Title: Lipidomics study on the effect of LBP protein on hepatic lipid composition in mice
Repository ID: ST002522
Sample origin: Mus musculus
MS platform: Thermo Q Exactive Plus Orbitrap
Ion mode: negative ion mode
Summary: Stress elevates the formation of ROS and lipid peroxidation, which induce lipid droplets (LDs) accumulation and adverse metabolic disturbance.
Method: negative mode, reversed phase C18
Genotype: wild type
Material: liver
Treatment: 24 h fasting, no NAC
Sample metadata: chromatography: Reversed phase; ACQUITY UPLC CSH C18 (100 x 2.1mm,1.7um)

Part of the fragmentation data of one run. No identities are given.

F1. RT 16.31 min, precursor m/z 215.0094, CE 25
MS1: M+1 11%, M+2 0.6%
++++ > 70 %: 215.009 | + ≤ 10 %: 214.960 215.048 215.058 215.128

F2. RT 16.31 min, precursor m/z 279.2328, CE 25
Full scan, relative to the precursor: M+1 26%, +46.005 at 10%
++++ > 70 %: 279.233 | + ≤ 10 %: 182.203

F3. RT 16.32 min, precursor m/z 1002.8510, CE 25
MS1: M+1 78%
++++ > 70 %: 327.233 | +++ 30–70 %: 283.244 | ++ 10–30 %: 144.908 145.915 168.065 269.214 385.653 410.216 517.976 654.222 777.713

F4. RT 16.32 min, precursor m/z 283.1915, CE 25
++++ > 70 %: 283.195 | ++ 10–30 %: 215.010 221.191 265.181 | + ≤ 10 %: 231.121 239.199

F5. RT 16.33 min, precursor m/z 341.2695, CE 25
++++ > 70 %: 75.008 297.243 | +++ 30–70 %: 281.087 283.264 341.271 | ++ 10–30 %: 168.054 179.054 193.009

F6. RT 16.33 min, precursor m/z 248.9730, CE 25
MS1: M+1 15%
++++ > 70 %: 248.973 | + ≤ 10 %: 112.985

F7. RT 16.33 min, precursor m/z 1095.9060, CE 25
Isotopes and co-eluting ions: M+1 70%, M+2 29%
++++ > 70 %: 1035.885 | +++ 30–70 %: 779.643 | ++ 10–30 %: 168.043 255.232 281.248 753.628 | + ≤ 10 %: 78.958 115.098 144.899 283.266 301.210 751.611 797.659 1036.133

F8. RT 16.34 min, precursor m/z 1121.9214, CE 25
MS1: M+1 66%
++++ > 70 %: 1061.901 | +++ 30–70 %: 281.249 779.643 | ++ 10–30 %: 168.042 301.235 777.624 | + ≤ 10 %: 78.958 283.262 304.853

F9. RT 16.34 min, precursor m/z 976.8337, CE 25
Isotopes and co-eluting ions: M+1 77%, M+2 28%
++++ > 70 %: 327.235 | ++ 10–30 %: 96.001 110.925 168.067 283.243 548.103 613.176

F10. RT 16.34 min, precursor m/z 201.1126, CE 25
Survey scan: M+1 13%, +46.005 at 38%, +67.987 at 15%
++++ > 70 %: 201.113 | +++ 30–70 %: 139.112 | ++ 10–30 %: 157.086 158.892 183.102 | + ≤ 10 %: 97.028 99.044 139.075 183.066

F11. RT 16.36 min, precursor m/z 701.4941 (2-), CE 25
++++ > 70 %: 255.233 281.248 | ++ 10–30 %: 301.204 301.246 391.226 417.242 | + ≤ 10 %: 87.648 152.995 214.339 256.235 565.597 701.502 929.702 1332.200

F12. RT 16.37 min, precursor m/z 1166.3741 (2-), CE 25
++++ > 70 %: 281.248 | +++ 30–70 %: 255.233 279.233 | ++ 10–30 %: 152.995 278.833 280.237 280.842 282.252 297.960 301.232 391.225 415.227 723.957 | + ≤ 10 %: 263.150

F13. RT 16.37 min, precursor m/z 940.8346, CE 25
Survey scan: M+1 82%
++++ > 70 %: 279.233 301.227 | +++ 30–70 %: 507.234 | ++ 10–30 %: 96.096 209.242 228.188 381.275 392.337 482.538 789.780

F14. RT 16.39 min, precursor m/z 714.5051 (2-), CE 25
++++ > 70 %: 255.233 279.233 281.248 | +++ 30–70 %: 307.264 714.500 | ++ 10–30 %: 80.770 152.995 168.049 282.252 391.225 488.764 527.733 656.082 | + ≤ 10 %: 242.691

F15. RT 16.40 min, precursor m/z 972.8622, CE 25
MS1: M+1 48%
++++ > 70 %: 279.234 | ++ 10–30 %: 81.266 84.811 211.852 253.345 301.241

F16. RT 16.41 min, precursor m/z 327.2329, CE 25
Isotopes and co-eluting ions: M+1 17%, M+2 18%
++++ > 70 %: 283.243 | ++ 10–30 %: 110.940 168.050

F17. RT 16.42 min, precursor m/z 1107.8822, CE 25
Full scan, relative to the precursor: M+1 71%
++++ > 70 %: 825.628 1107.890 | +++ 30–70 %: 110.951 113.935 197.246 281.247 322.669 480.544

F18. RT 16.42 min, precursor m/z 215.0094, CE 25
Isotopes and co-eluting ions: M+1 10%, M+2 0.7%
++++ > 70 %: 215.009 | + ≤ 10 %: 214.782 214.960 215.048 215.058 215.128

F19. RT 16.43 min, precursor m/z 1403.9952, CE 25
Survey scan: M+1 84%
++++ > 70 %: 255.233 | +++ 30–70 %: 152.995 281.248 391.226 673.483 1403.993 | ++ 10–30 %: 78.958 409.237 417.243 | + ≤ 10 %: 255.262 391.280 672.475 729.515 809.475

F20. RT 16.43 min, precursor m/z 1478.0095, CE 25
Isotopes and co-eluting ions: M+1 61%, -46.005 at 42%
++++ > 70 %: 279.233 | +++ 30–70 %: 152.995 415.226 1478.002 | ++ 10–30 %: 78.958 281.248 307.265 433.238 697.485 723.496 | + ≤ 10 %: 280.236 416.229 695.470 949.174

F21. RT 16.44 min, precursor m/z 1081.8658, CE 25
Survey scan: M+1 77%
++++ > 70 %: 255.233 825.622 1081.866 | +++ 30–70 %: 864.672 | ++ 10–30 %: 185.897 254.042 423.145 498.951 613.324

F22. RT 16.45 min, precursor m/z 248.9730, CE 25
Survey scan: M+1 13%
++++ > 70 %: 248.973 | + ≤ 10 %: 112.985

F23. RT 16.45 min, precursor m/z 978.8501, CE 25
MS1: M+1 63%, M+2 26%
++++ > 70 %: 303.233 | +++ 30–70 %: 301.207 | ++ 10–30 %: 81.942 102.071 166.795 187.975 421.119 849.171

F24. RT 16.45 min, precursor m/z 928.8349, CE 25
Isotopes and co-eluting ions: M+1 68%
++++ > 70 %: 255.233 | +++ 30–70 %: 253.217 | ++ 10–30 %: 281.249 | + ≤ 10 %: 110.944 145.083 321.872 691.949

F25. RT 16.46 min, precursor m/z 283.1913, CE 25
++++ > 70 %: 283.194 | ++ 10–30 %: 265.181 | + ≤ 10 %: 80.874 215.012

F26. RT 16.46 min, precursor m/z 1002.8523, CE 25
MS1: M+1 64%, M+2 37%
++++ > 70 %: 301.219 | +++ 30–70 %: 327.231 | ++ 10–30 %: 255.951 338.095 357.131 688.781 801.554

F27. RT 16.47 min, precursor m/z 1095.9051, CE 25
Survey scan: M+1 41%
++++ > 70 %: 1035.884 | ++ 10–30 %: 134.085 227.749 237.837 243.911 266.233 281.249 753.628 779.640 887.653 1059.623

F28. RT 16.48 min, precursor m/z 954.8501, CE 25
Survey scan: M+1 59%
++++ > 70 %: 279.233 281.248 | ++ 10–30 %: 301.234 | + ≤ 10 %: 86.977 197.233 243.122 315.695 437.355 478.873 486.416 649.312

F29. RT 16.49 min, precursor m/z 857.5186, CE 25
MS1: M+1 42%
++++ > 70 %: 797.657 | ++ 10–30 %: 168.042 301.235 857.523 | + ≤ 10 %: 134.822 206.092 255.234 386.957 678.334 734.576 741.486

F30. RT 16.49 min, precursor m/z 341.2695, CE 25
++++ > 70 %: 75.008 | +++ 30–70 %: 89.023 239.042 281.089 283.264 297.244 | ++ 10–30 %: 89.038 101.024 299.098 341.271

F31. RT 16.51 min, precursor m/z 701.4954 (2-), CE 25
++++ > 70 %: 281.249 | +++ 30–70 %: 226.926 255.233 | ++ 10–30 %: 77.155 146.743 152.995 166.229 179.442 282.252 301.219 355.297 391.225 773.741 827.705

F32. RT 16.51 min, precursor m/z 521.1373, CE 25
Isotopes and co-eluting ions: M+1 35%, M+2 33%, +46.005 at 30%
++++ > 70 %: 479.091 | +++ 30–70 %: 198.069 437.044 | ++ 10–30 %: 302.278

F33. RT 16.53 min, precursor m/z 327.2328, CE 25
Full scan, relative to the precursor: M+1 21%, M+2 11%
++++ > 70 %: 283.243 301.227 | +++ 30–70 %: 75.007 | ++ 10–30 %: 80.066

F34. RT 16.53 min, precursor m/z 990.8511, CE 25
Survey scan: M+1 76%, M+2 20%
++++ > 70 %: 301.227 327.233 | +++ 30–70 %: 316.250 | ++ 10–30 %: 291.145

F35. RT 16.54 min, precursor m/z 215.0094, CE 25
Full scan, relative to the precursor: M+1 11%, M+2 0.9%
++++ > 70 %: 215.009 | + ≤ 10 %: 154.946

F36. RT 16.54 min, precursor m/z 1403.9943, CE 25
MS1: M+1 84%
++++ > 70 %: 255.233 673.478 | +++ 30–70 %: 152.995 281.248 391.226 1403.997 | ++ 10–30 %: 78.958 409.234 417.240 | + ≤ 10 %: 153.818 179.019 407.138 567.097

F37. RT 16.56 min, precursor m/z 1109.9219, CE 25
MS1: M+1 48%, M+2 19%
++++ > 70 %: 1049.893 | +++ 30–70 %: 98.275 301.216 893.576 | ++ 10–30 %: 120.194 307.470

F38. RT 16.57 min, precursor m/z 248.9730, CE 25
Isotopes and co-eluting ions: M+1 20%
++++ > 70 %: 248.973 | + ≤ 10 %: 112.985

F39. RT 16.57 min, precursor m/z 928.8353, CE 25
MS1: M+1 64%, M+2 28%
++++ > 70 %: 279.233 | + ≤ 10 %: 105.053 156.203 204.129 362.755 365.694

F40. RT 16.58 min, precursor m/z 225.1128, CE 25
++++ > 70 %: 225.113 | +++ 30–70 %: 164.895 | ++ 10–30 %: 163.887 180.946 181.088 181.123 181.159 192.890 207.102

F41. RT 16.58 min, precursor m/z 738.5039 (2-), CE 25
++++ > 70 %: 279.233 | +++ 30–70 %: 281.249 303.235 307.265 | ++ 10–30 %: 79.445 101.702 152.995 280.236 301.238 309.282 415.225 509.896 738.507

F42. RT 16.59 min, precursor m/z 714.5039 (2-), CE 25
++++ > 70 %: 255.233 279.232 281.248 | +++ 30–70 %: 307.265 391.227 714.509 | ++ 10–30 %: 152.995 168.058 218.230 282.253 392.235 410.792 417.239 798.084

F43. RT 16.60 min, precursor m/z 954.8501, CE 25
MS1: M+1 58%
++++ > 70 %: 279.233 | +++ 30–70 %: 301.226 | ++ 10–30 %: 218.967 534.398

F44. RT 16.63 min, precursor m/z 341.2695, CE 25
++++ > 70 %: 75.007 | +++ 30–70 %: 89.023 239.040 281.088 283.265 297.244 301.224 | ++ 10–30 %: 101.024 113.024 119.034 129.919 341.271

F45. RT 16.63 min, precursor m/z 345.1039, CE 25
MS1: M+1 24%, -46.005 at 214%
++++ > 70 %: 202.929 239.041 299.098 | +++ 30–70 %: 99.925 158.939 178.946 182.105 239.756 301.228 | ++ 10–30 %: 110.941

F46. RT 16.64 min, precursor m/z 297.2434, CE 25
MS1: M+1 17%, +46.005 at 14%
++++ > 70 %: 297.243 | + ≤ 10 %: 296.067 297.151 297.207 297.274

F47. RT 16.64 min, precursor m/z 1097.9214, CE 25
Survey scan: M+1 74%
++++ > 70 %: 1037.901 | +++ 30–70 %: 753.627 | ++ 10–30 %: 168.042 255.233 283.264 781.659 | + ≤ 10 %: 78.958 228.918 301.215 1005.678 1042.674

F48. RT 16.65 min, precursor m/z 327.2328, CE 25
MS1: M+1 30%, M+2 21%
++++ > 70 %: 283.243 301.210 | +++ 30–70 %: 75.008 250.932 299.120 301.250 | ++ 10–30 %: 188.174 268.999

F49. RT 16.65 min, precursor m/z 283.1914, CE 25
++++ > 70 %: 283.194 | ++ 10–30 %: 211.206 239.201 265.181

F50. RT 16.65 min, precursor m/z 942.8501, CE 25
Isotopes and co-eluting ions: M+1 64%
++++ > 70 %: 301.223 | +++ 30–70 %: 129.893 142.180 279.233 281.249 711.689 726.991 771.082 | ++ 10–30 %: 306.063 523.623

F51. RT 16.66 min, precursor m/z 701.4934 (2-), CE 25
++++ > 70 %: 281.250 | +++ 30–70 %: 228.660 255.233 | ++ 10–30 %: 87.914 106.856 152.995 301.221 389.799 391.225 487.132 505.812 701.503

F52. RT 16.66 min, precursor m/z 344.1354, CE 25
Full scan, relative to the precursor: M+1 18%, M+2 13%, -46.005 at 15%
++++ > 70 %: 147.780 301.220 340.379

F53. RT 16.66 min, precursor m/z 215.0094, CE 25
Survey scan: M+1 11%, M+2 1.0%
++++ > 70 %: 215.009 | + ≤ 10 %: 214.960 215.048 215.058 215.128

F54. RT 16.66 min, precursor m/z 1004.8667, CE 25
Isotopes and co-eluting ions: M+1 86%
++++ > 70 %: 327.232 | +++ 30–70 %: 283.243 | ++ 10–30 %: 892.395 893.351 | + ≤ 10 %: 90.109 245.796

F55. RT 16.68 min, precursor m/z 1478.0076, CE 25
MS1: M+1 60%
++++ > 70 %: 279.232 | +++ 30–70 %: 152.995 301.225 | ++ 10–30 %: 78.958 171.192 280.235 281.250 307.265 379.317 415.224 687.905 708.743 725.521 1069.679

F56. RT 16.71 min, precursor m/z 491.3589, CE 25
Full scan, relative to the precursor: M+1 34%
++++ > 70 %: 171.132 205.078 208.260 208.829 421.241

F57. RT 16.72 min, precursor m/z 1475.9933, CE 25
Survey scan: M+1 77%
++++ > 70 %: 279.233 | +++ 30–70 %: 152.995 415.224 1475.995 | ++ 10–30 %: 78.958 433.238 695.472 723.506 823.637 | + ≤ 10 %: 197.924 505.802

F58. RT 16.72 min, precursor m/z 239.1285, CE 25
++++ > 70 %: 102.956 195.138 239.128 | +++ 30–70 %: 195.102 223.027 | ++ 10–30 %: 110.943 151.111 177.126 195.045 196.993

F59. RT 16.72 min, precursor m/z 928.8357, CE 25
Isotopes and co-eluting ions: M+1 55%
++++ > 70 %: 279.232 301.215 | +++ 30–70 %: 92.889 433.055 804.213

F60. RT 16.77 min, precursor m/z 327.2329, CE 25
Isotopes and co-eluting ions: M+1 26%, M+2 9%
++++ > 70 %: 283.243 | +++ 30–70 %: 75.007 98.036 269.215 301.216

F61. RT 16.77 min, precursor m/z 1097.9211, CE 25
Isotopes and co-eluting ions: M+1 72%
++++ > 70 %: 1037.901 | +++ 30–70 %: 753.625 | ++ 10–30 %: 168.043 255.234 283.264 781.660 | + ≤ 10 %: 92.874 133.983 186.157 284.057 427.776

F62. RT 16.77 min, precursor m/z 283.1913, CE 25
++++ > 70 %: 265.180 | +++ 30–70 %: 107.878 110.942 221.191 239.201

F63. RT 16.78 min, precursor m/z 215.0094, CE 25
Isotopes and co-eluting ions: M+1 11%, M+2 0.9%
++++ > 70 %: 215.009 | + ≤ 10 %: 214.961 215.048 215.058 215.128

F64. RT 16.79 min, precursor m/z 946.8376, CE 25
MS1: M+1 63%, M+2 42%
++++ > 70 %: 301.213 | +++ 30–70 %: 117.930 720.698 762.487 | ++ 10–30 %: 341.030

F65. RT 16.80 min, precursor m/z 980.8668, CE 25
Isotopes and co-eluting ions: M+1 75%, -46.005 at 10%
++++ > 70 %: 303.232 | ++ 10–30 %: 136.108 301.200 301.241 472.987 509.858 527.852

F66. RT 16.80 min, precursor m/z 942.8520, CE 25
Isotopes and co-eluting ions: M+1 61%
++++ > 70 %: 279.232 | +++ 30–70 %: 279.023 301.218 368.913 550.794 756.388 872.318 | ++ 10–30 %: 102.977 114.138 494.566

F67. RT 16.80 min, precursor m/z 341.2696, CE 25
++++ > 70 %: 75.008 297.244 | +++ 30–70 %: 239.041 281.087 283.263 | ++ 10–30 %: 181.151 183.038 231.291 329.398

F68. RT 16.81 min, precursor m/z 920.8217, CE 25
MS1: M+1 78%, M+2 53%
++++ > 70 %: 742.610 | +++ 30–70 %: 101.015 135.088 182.973 812.429 874.721

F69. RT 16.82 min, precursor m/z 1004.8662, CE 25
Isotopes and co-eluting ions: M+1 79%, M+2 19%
++++ > 70 %: 301.217 327.232 | +++ 30–70 %: 112.081 175.135 392.895 407.345 622.555

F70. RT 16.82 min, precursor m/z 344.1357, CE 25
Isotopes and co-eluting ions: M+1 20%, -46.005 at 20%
++++ > 70 %: 82.811 90.759 101.363 208.065

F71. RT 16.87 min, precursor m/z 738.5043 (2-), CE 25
++++ > 70 %: 279.233 303.231 | +++ 30–70 %: 228.654 255.233 281.250 307.265 738.510 | ++ 10–30 %: 110.946 131.410 144.907 197.233 301.218 671.663 1173.450

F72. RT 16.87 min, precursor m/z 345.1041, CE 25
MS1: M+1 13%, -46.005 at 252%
++++ > 70 %: 202.928 227.137 239.041 299.097 | +++ 30–70 %: 84.938 85.028 112.997 301.201 301.235

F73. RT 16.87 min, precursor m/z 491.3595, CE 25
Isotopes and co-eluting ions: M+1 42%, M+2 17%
++++ > 70 %: 101.160 231.293 398.831 | +++ 30–70 %: 75.527

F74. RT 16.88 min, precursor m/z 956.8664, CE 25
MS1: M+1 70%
++++ > 70 %: 279.233 | + ≤ 10 %: 165.025 208.887 281.249 367.426

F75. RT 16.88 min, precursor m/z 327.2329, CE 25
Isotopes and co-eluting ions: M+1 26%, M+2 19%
++++ > 70 %: 283.244 327.229 | +++ 30–70 %: 301.239 | ++ 10–30 %: 75.008 281.250 301.196

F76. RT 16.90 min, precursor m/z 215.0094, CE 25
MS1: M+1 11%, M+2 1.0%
++++ > 70 %: 215.009 | + ≤ 10 %: 214.960 215.048 215.058 215.128

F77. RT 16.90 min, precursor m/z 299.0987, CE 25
++++ > 70 %: 239.041 | ++ 10–30 %: 196.994 257.052 299.099 | + ≤ 10 %: 154.947 172.905 187.162 252.996

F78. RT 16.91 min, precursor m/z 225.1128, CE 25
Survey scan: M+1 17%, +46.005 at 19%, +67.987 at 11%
++++ > 70 %: 225.112 | +++ 30–70 %: 164.895 | ++ 10–30 %: 148.900 163.112 163.886 181.123 181.159 192.890 207.102 | + ≤ 10 %: 149.819 157.050

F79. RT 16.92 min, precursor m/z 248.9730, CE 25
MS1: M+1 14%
++++ > 70 %: 248.973 | + ≤ 10 %: 112.985

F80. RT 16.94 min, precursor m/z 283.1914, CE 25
++++ > 70 %: 283.195 | ++ 10–30 %: 239.200 265.181 | + ≤ 10 %: 83.976 220.229

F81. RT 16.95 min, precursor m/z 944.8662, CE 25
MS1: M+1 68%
++++ > 70 %: 281.248 | ++ 10–30 %: 301.221 | + ≤ 10 %: 78.670 80.560 120.292 126.512 150.617 221.715 332.221

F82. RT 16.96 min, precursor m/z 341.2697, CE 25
++++ > 70 %: 75.008 | +++ 30–70 %: 239.042 281.090 283.265 297.244 | ++ 10–30 %: 119.906 134.017 251.096 301.203 301.242 310.852 313.239 341.272

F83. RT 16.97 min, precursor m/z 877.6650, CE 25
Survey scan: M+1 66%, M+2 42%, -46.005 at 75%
++++ > 70 %: 699.564 741.609 | +++ 30–70 %: 231.292 314.023 562.062 767.491 831.654 | ++ 10–30 %: 271.028

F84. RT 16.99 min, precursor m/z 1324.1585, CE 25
++++ > 70 %: 79.694 103.128 126.229 175.038 381.978

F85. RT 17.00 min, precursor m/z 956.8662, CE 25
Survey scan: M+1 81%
++++ > 70 %: 301.206 | +++ 30–70 %: 279.233 476.683 706.801 797.451 | ++ 10–30 %: 117.090 182.184 228.964

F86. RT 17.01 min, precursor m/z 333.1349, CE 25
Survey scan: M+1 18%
++++ > 70 %: 265.147 | ++ 10–30 %: 112.984 230.769 | + ≤ 10 %: 98.275 181.274

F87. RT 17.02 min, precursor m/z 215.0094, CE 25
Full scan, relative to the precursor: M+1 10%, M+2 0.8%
++++ > 70 %: 215.009 | + ≤ 10 %: 214.783 214.960 215.048 215.058 215.128

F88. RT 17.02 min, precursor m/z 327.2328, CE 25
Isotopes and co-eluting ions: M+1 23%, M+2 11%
++++ > 70 %: 327.230 | +++ 30–70 %: 283.242 | ++ 10–30 %: 75.008 86.998 110.942 289.122 301.230

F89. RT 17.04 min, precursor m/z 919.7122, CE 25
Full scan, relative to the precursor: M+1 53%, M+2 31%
++++ > 70 %: 741.603 | ++ 10–30 %: 110.947 112.984 158.995 301.235 785.787 873.712

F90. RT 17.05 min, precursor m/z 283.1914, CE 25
++++ > 70 %: 283.195 | ++ 10–30 %: 221.189 265.181 | + ≤ 10 %: 145.866 264.862

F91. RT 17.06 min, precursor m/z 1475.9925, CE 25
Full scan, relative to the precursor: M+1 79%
++++ > 70 %: 279.232 | +++ 30–70 %: 152.995 301.210 415.225 1475.979 | ++ 10–30 %: 78.958 110.950 401.040 411.749 464.192 675.507 723.500 922.116
